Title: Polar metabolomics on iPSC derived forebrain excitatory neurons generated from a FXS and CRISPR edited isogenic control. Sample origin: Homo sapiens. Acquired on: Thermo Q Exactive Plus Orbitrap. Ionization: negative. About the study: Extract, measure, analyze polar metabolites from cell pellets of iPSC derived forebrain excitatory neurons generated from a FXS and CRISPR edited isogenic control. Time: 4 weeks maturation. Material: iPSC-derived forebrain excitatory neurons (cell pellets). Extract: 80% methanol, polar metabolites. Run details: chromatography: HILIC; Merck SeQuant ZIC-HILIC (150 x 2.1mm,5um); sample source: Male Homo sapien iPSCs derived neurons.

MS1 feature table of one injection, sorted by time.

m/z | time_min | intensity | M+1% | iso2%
83.012 | 15.96 | 3.0e4 | - | -
140.965 | 15.98 | 3.2e4 | - | -
118.008 | 16.01 | 3.4e4 | - | -
117.020 | 16.03 | 1.4e5 | - | -
164.057 | 16.03 | 3.2e4 | - | -
128.071 | 16.10 | 3.4e4 | - | -
170.996 | 16.13 | 3.3e4 | - | -
104.024 | 16.15 | 7.1e4 | - | -
76.003 | 16.15 | 5.9e4 | - | -
72.992 | 16.15 | 3.6e4 | - | -
94.003 | 16.17 | 1.7e5 | - | -
117.020 | 16.17 | 1.5e5 | - | -
123.038 | 16.17 | 5.5e4 | - | -
146.046 | 16.17 | 5.4e4 | - | -
136.014 | 16.17 | 5.0e4 | - | -
220.084 | 16.17 | 4.5e4 | - | -
194.056 | 16.17 | 4.4e4 | - | -
242.068 | 16.17 | 4.4e4 | - | -
218.104 | 16.17 | 4.2e4 | - | -
227.105 | 16.17 | 4.2e4 | - | -
124.014 | 16.17 | 4.1e4 | - | -
197.083 | 16.17 | 4.0e4 | - | -
127.014 | 16.17 | 3.9e4 | - | -
145.040 | 16.17 | 3.9e4 | - | -
164.057 | 16.17 | 3.8e4 | - | -
116.923 | 16.17 | 3.8e4 | - | -
115.920 | 16.17 | 3.7e4 | - | -
135.894 | 16.17 | 3.7e4 | - | -
217.084 | 16.17 | 3.6e4 | - | -
181.072 | 16.17 | 3.6e4 | - | -
224.057 | 16.17 | 3.3e4 | - | -
139.061 | 16.17 | 3.3e4 | - | -
123.066 | 16.17 | 3.3e4 | - | -
119.043 | 16.17 | 3.3e4 | - | -
96.044 | 16.17 | 3.3e4 | - | -
168.077 | 16.17 | 3.2e4 | - | -
233.068 | 16.17 | 3.2e4 | - | -
148.961 | 16.20 | 3.4e4 | - | -
119.035 | 16.25 | 4.4e4 | - | -
72.008 | 16.25 | 3.9e4 | - | -
